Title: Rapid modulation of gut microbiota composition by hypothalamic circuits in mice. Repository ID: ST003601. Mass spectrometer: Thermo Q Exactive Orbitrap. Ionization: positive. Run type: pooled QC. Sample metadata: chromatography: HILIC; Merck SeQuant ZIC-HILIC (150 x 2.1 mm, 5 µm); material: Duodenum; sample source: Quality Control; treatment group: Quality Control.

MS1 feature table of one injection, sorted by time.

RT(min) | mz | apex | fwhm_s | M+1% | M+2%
9.55 | 614.3507 | 3.1e5 | 20 | - | -
9.55 | 397.2442 | 2.9e5 | 23 | - | -
9.55 | 115.0867 | 2.1e5 | 42 | - | -
9.55 | 543.3130 | 2.0e5 | 13 | - | -
9.55 | 190.1072 | 1.9e5 | 13 | - | -
9.55 | 599.3885 | 1.9e5 | 13 | - | -
9.55 | 143.0814 | 1.4e5 | 74 | - | -
9.55 | 234.1527 | 1.3e5 | 20 | - | -
9.55 | 132.0767 | 1.2e5 | 48 | - | -
9.55 | 391.1984 | 1.1e5 | 36 | - | -
9.55 | 174.1123 | 9.3e4 | 36 | - | -
9.55 | 324.2893 | 7.0e4 | 42 | - | -
9.55 | 84.0443 | 6.2e4 | 58 | - | -
9.55 | 102.1277 | 5.4e4 | 62 | - | -
9.55 | 183.9885 | 5.3e4 | 32 | - | -
9.55 | 138.9952 | 4.9e4 | 32 | - | -
9.60 | 159.1127 | 7.6e5 | 10 | - | -
9.60 | 83.0629 | 7.4e5 | 71 | - | -
9.60 | 79.0291 | 6.8e5 | 94 | - | -
9.60 | 295.1284 | 6.3e5 | 16 | 19 | -
9.60 | 123.1027 | 5.9e5 | 10 | - | -
9.60 | 136.0426 | 5.2e5 | 13 | - | -
9.60 | 247.1285 | 5.1e5 | 19 | - | -
9.60 | 164.1281 | 3.9e5 | 13 | - | -
9.60 | 119.0157 | 3.4e5 | 10 | - | -
9.60 | 416.2499 | 3.2e5 | 19 | - | -
9.60 | 403.2183 | 3.1e5 | 16 | - | -
9.60 | 126.1041 | 2.9e5 | 10 | - | -
9.60 | 83.0400 | 2.6e5 | 96 | - | -
9.60 | 96.0808 | 2.4e5 | 13 | - | -
9.60 | 318.1656 | 2.3e5 | 16 | - | -
9.60 | 589.3404 | 1.9e5 | 13 | - | -
9.60 | 460.2763 | 1.9e5 | 23 | - | -
9.60 | 462.2350 | 1.8e5 | 13 | - | -
9.60 | 382.1966 | 1.7e5 | 20 | - | -
9.60 | 142.0862 | 1.6e5 | 13 | - | -
9.60 | 141.1023 | 1.5e5 | 55 | - | -
9.60 | 423.2232 | 1.3e5 | 10 | - | -
9.60 | 447.2234 | 1.3e5 | 23 | - | -
9.60 | 380.1807 | 1.0e5 | 19 | - | -
9.60 | 322.1424 | 1.0e5 | 13 | - | -
9.60 | 338.1703 | 9.8e4 | 26 | - | -
9.60 | 89.0709 | 9.2e4 | 29 | - | -
9.60 | 306.2787 | 8.9e4 | 45 | - | -
9.60 | 358.2159 | 8.8e4 | 32 | - | -
9.60 | 377.3239 | 8.8e4 | 45 | - | -
9.60 | 613.3548 | 8.8e4 | 23 | - | -
9.60 | 145.9854 | 7.5e4 | 32 | - | -
9.60 | 212.1491 | 7.3e4 | 36 | - | -
9.60 | 105.0698 | 6.2e4 | 23 | - | -
9.60 | 178.1226 | 4.9e4 | 26 | - | -
9.66 | 387.2232 | 1.0e6 | 13 | 21 | -
9.66 | 76.0754 | 7.9e5 | 13 | - | -
9.66 | 405.2341 | 3.2e5 | 10 | - | -
9.66 | 129.0659 | 2.3e5 | 48 | - | -
9.66 | 644.3595 | 2.3e5 | 13 | - | -
9.66 | 587.3383 | 2.2e5 | 13 | - | -
9.66 | 292.1321 | 2.2e5 | 29 | - | -
9.66 | 201.1231 | 1.9e5 | 26 | - | -
9.66 | 396.2231 | 1.6e5 | 10 | - | -
9.66 | 125.1065 | 1.5e5 | 16 | - | -
9.66 | 703.3185 | 1.5e5 | 13 | - | -
9.66 | 217.1179 | 8.5e4 | 19 | - | -
9.66 | 372.3101 | 8.4e4 | 74 | - | -
9.66 | 106.0686 | 7.8e4 | 32 | - | -
9.66 | 169.0970 | 7.5e4 | 74 | - | -
9.66 | 181.9880 | 7.4e4 | 29 | - | -
9.66 | 110.0544 | 6.6e4 | 52 | - | -
9.66 | 124.0758 | 6.5e4 | 62 | - | -
9.66 | 474.2556 | 6.3e4 | 19 | - | -
9.66 | 425.3367 | 5.5e4 | 23 | - | -
9.66 | 153.1022 | 5.2e4 | 58 | - | -
9.66 | 191.1272 | 4.6e4 | 23 | - | -
9.71 | 233.1494 | 1.5e6 | 23 | - | -
9.71 | 316.1863 | 1.4e6 | 13 | 13 | -
9.71 | 359.2283 | 7.4e5 | 13 | - | -
9.71 | 83.0578 | 5.9e5 | 52 | - | -
9.71 | 376.1863 | 3.3e5 | 23 | - | -
9.71 | 520.2760 | 2.2e5 | 16 | - | -
9.71 | 431.2497 | 1.5e5 | 13 | - | -
9.71 | 184.9854 | 9.5e4 | 36 | - | -
9.71 | 180.1018 | 8.5e4 | 48 | - | -
9.71 | 91.0583 | 6.8e4 | 45 | - | -
9.71 | 502.4977 | 6.6e4 | 42 | - | -
9.71 | 229.1179 | 6.1e4 | 23 | - | -
9.71 | 124.0867 | 4.4e4 | 36 | - | -
9.76 | 182.9850 | 7.1e5 | 61 | - | -
9.76 | 148.0603 | 5.3e5 | 19 | - | -
9.76 | 613.2818 | 5.2e5 | 16 | 26 | -
9.76 | 272.1601 | 5.0e5 | 13 | - | -
9.76 | 472.2762 | 3.8e5 | 16 | - | -
9.76 | 361.2076 | 3.1e5 | 16 | - | -
9.76 | 399.2708 | 2.8e5 | 13 | - | -
9.76 | 139.0502 | 2.5e5 | 36 | - | -
9.76 | 488.2498 | 2.2e5 | 23 | - | -
9.76 | 458.2603 | 1.9e5 | 13 | - | -
9.76 | 126.0549 | 1.9e5 | 42 | - | -
9.76 | 136.0869 | 1.8e5 | 13 | - | -
9.76 | 242.1495 | 1.7e5 | 16 | - | -
9.76 | 81.0423 | 1.6e5 | 45 | - | -
9.76 | 187.1076 | 1.5e5 | 52 | - | -
9.76 | 129.0770 | 8.5e4 | 13 | - | -
9.76 | 156.1383 | 8.3e4 | 45 | - | -
9.76 | 402.2338 | 8.3e4 | 26 | - | -
9.76 | 123.0854 | 7.9e4 | 42 | - | -
9.76 | 332.1703 | 6.7e4 | 19 | - | -
9.76 | 168.1229 | 5.7e4 | 48 | - | -
9.76 | 175.1079 | 4.9e4 | 55 | - | -
9.82 | 280.1289 | 1.0e6 | 13 | - | -
9.82 | 294.1445 | 9.5e5 | 13 | - | -
9.82 | 261.1443 | 5.6e5 | 13 | - | -
9.82 | 116.0818 | 5.5e5 | 13 | - | -
9.82 | 343.1972 | 3.9e5 | 26 | - | -
9.82 | 142.1226 | 3.1e5 | 16 | - | -
9.82 | 334.1968 | 2.6e5 | 19 | - | -
9.82 | 306.1445 | 2.3e5 | 13 | - | -
9.82 | 447.2444 | 2.2e5 | 13 | - | -
9.82 | 125.0708 | 1.3e5 | 65 | - | -
9.82 | 413.2387 | 8.8e4 | 26 | - | -
9.82 | 409.2438 | 8.2e4 | 26 | - | -
9.82 | 142.1105 | 6.3e4 | 42 | - | -
9.82 | 156.0765 | 4.8e4 | 13 | - | -
9.87 | 144.9821 | 1.2e6 | 138 | - | -
9.87 | 290.1706 | 1.0e6 | 16 | 10 | -
9.87 | 146.9803 | 5.1e5 | 138 | - | -
9.87 | 177.0870 | 4.9e5 | 16 | - | -
9.87 | 331.1971 | 4.6e5 | 23 | 16 | -
9.87 | 332.1811 | 3.5e5 | 32 | - | -
9.87 | 430.2653 | 2.0e5 | 26 | - | -
9.87 | 531.3113 | 1.1e5 | 29 | - | -
9.87 | 281.1131 | 1.0e5 | 13 | - | -
9.87 | 555.3131 | 9.6e4 | 16 | - | -
9.92 | 191.1048 | 1.2e6 | 13 | - | -
9.92 | 324.1551 | 5.8e5 | 13 | - | -
9.92 | 121.0647 | 5.1e5 | 10 | - | -
9.92 | 118.0646 | 4.7e5 | 22 | - | -
9.92 | 419.2498 | 1.5e5 | 16 | - | -
9.98 | 83.0405 | 1.9e5 | 35 | - | -
10.03 | 253.1179 | 4.3e5 | 13 | - | -
10.08 | 156.0421 | 6.6e5 | 13 | - | -
10.08 | 231.1450 | 5.9e5 | 16 | - | -
10.08 | 192.1017 | 2.2e5 | 22 | - | -
10.08 | 70.0648 | 2.0e5 | 22 | - | -
10.08 | 80.0495 | 1.7e5 | 125 | - | -
10.08 | 92.0023 | 1.5e5 | 16 | - | -
10.14 | 82.0418 | 1.9e5 | 183 | - | -
10.14 | 154.0861 | 1.3e5 | 57 | - | -
10.19 | 82.0481 | 1.1e6 | 166 | - | -
10.19 | 138.1157 | 7.6e5 | 16 | - | -
10.19 | 317.1815 | 6.9e5 | 9 | - | -
10.19 | 152.0704 | 6.6e5 | 29 | - | -
10.19 | 133.0988 | 5.6e5 | 16 | - | -
10.19 | 76.0393 | 4.8e5 | 16 | - | -
10.19 | 200.1643 | 4.1e5 | 25 | - | -
10.19 | 123.0967 | 4.0e5 | 13 | - | -
10.19 | 71.0686 | 3.7e5 | 10 | - | -
10.19 | 92.1102 | 3.4e5 | 41 | - | -
10.19 | 302.1707 | 2.3e5 | 13 | - | -
10.19 | 405.2333 | 1.5e5 | 19 | - | -
10.19 | 417.2334 | 1.2e5 | 19 | - | -
10.24 | 116.0756 | 1.5e6 | 10 | - | -
10.24 | 161.0919 | 8.1e5 | 13 | - | -
10.24 | 117.0679 | 6.6e5 | 10 | - | -
10.24 | 132.1060 | 6.3e5 | 16 | - | -
10.24 | 246.1444 | 6.2e5 | 13 | - | -
10.24 | 143.0813 | 5.0e5 | 16 | - | -
10.24 | 116.1068 | 3.3e5 | 28 | - | -
10.24 | 234.1486 | 3.2e5 | 28 | - | -
10.24 | 116.0779 | 2.6e5 | 10 | - | -
10.24 | 126.0549 | 2.5e5 | 13 | - | -
10.24 | 347.1919 | 2.5e5 | 10 | - | -
10.24 | 186.1487 | 2.0e5 | 25 | - | -
10.24 | 218.1207 | 1.3e5 | 13 | - | -
10.24 | 61.0286 | 1.2e5 | 119 | - | -
10.29 | 262.1282 | 1.4e6 | 16 | 12 | -
10.29 | 115.0867 | 1.3e6 | 13 | - | -
10.29 | 76.0757 | 1.1e6 | 13 | - | -
10.29 | 141.0658 | 8.3e5 | 19 | - | -
10.29 | 196.0968 | 4.4e5 | 13 | - | -
10.29 | 114.0915 | 3.8e5 | 25 | - | -
10.29 | 515.2820 | 3.1e5 | 19 | - | -
10.29 | 108.0574 | 1.6e5 | 54 | - | -
10.29 | 142.1102 | 9.6e4 | 22 | - | -
10.29 | 220.1330 | 9.1e4 | 13 | - | -
10.35 | 128.0705 | 1.2e6 | 16 | - | -
10.35 | 79.9897 | 1.1e6 | 13 | - | -
10.35 | 104.0419 | 1.6e5 | 13 | - | -
10.35 | 82.0525 | 1.4e5 | 41 | - | -
10.35 | 306.2788 | 1.0e5 | 35 | - | -
10.35 | 68.0496 | 9.9e4 | 38 | - | -
10.35 | 126.0662 | 9.6e4 | 51 | - | -
10.35 | 85.0671 | 8.6e4 | 54 | - | -
10.40 | 67.0418 | 6.4e5 | 64 | - | -
10.40 | 221.1695 | 6.2e5 | 10 | - | -
10.40 | 373.2073 | 2.3e5 | 25 | - | -
10.40 | 377.2031 | 9.4e4 | 29 | - | -
10.45 | 106.0863 | 2.7e5 | 19 | - | -
10.51 | 138.0549 | 1.4e6 | 13 | - | -
10.51 | 267.1334 | 1.4e6 | 13 | 13 | -
10.51 | 146.0811 | 9.3e5 | 35 | - | -
